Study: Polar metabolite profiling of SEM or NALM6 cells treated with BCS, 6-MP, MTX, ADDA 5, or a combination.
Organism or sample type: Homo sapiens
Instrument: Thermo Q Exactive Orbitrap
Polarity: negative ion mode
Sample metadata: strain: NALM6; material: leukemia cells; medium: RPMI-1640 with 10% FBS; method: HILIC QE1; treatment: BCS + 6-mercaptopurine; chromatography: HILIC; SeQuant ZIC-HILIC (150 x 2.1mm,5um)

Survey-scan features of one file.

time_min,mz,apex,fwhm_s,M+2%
2.24,414.078,6.3e5,4,-
2.24,442.072,6.2e5,4,-
2.24,443.039,6.1e5,4,-
2.24,449.087,6.1e5,3,-
2.24,228.014,5.8e5,4,-
2.24,275.068,5.7e5,6,-
2.24,167.005,5.6e5,8,-
2.24,256.156,5.6e5,5,-
2.24,161.036,5.5e5,8,-
2.24,327.056,5.5e5,4,-
2.24,228.078,5.2e5,5,-
2.24,331.142,5.2e5,5,-
2.24,386.083,5.1e5,5,-
2.24,344.035,5.1e5,5,-
2.24,243.089,5.1e5,4,-
2.24,433.029,5.1e5,10,-
2.24,332.035,4.9e5,5,-
2.24,241.145,4.9e5,4,-
2.24,328.040,4.8e5,5,-
2.24,295.898,4.7e5,5,-
2.24,460.084,4.6e5,6,-
2.24,256.237,4.6e5,4,-
2.24,582.342,4.5e5,12,-
2.24,271.120,4.4e5,4,-
2.24,293.078,4.4e5,3,-
2.24,277.010,4.4e5,5,-
2.24,237.125,4.4e5,4,-
2.24,271.055,4.3e5,8,-
2.24,241.085,4.3e5,4,-
2.24,401.111,4.3e5,5,-
2.26,348.066,1.0e6,5,-
2.26,550.079,6.5e5,5,-
2.26,614.121,4.6e5,3,-
2.27,396.033,3.4e6,5,7
2.27,584.111,1.2e6,5,-
2.27,260.029,6.8e5,5,-
2.29,505.122,1.3e6,4,-
2.29,267.063,7.5e5,5,-
2.29,600.106,4.3e5,4,-
2.40,518.052,6.3e6,3,-
2.40,109.041,6.3e6,16,-
2.40,277.029,6.2e6,3,-
2.40,236.003,5.0e6,3,5
2.40,199.976,5.0e6,8,-
2.40,491.107,4.9e6,4,5
2.40,122.025,4.9e6,14,-
2.40,136.054,4.8e6,5,-
2.40,561.148,4.3e6,8,6
2.40,106.017,3.9e6,8,-
2.40,272.050,3.7e6,4,-
2.40,497.094,3.6e6,4,-
2.40,346.051,3.6e6,5,-
2.40,105.046,3.5e6,14,-
2.40,167.046,3.3e6,10,-
2.40,381.002,3.2e6,5,-
2.40,175.025,3.1e6,16,-
2.40,134.049,3.0e6,6,-
2.40,422.997,2.7e6,4,-
2.40,380.056,2.3e6,4,-
2.40,279.992,2.2e6,4,-
2.40,112.040,2.1e6,8,-
2.40,123.020,2.0e6,13,-
2.40,302.061,2.0e6,6,-
2.40,115.077,1.7e6,13,-
2.40,164.059,1.7e6,8,-
2.40,229.023,1.4e6,4,-
2.40,267.099,1.4e6,8,-
2.40,339.084,1.4e6,4,-
2.40,534.047,1.3e6,4,-
2.40,507.101,1.2e6,4,-
2.40,88.988,1.2e6,121,-
2.40,362.046,1.2e6,5,-
2.40,260.029,1.1e6,6,-
2.40,267.063,1.1e6,5,-
2.40,428.003,1.0e6,5,-
2.40,75.009,1.0e6,42,-
2.40,560.993,1.0e6,5,-
2.40,471.992,9.9e5,8,-
2.40,117.046,9.3e5,8,-
2.40,618.115,8.7e5,5,-
2.40,382.994,8.2e5,4,-
2.40,392.057,7.7e5,3,-
2.40,242.177,7.7e5,5,-
2.40,312.073,7.4e5,4,-
2.40,547.954,7.2e5,6,-
2.40,340.068,7.1e5,5,-
2.40,247.073,7.0e5,5,-
2.40,348.067,6.8e5,4,-
2.40,245.972,6.5e5,4,-
2.40,577.143,6.5e5,11,-
2.40,316.040,6.5e5,5,-
2.40,312.997,6.2e5,4,-
2.40,223.073,5.8e5,5,-
2.40,154.981,5.8e5,8,-
2.40,367.079,5.7e5,5,-
2.40,247.036,5.6e5,5,-
2.40,229.959,5.5e5,10,-
2.40,661.057,5.5e5,5,-
2.40,246.089,5.3e5,3,-
2.40,551.056,5.3e5,10,-
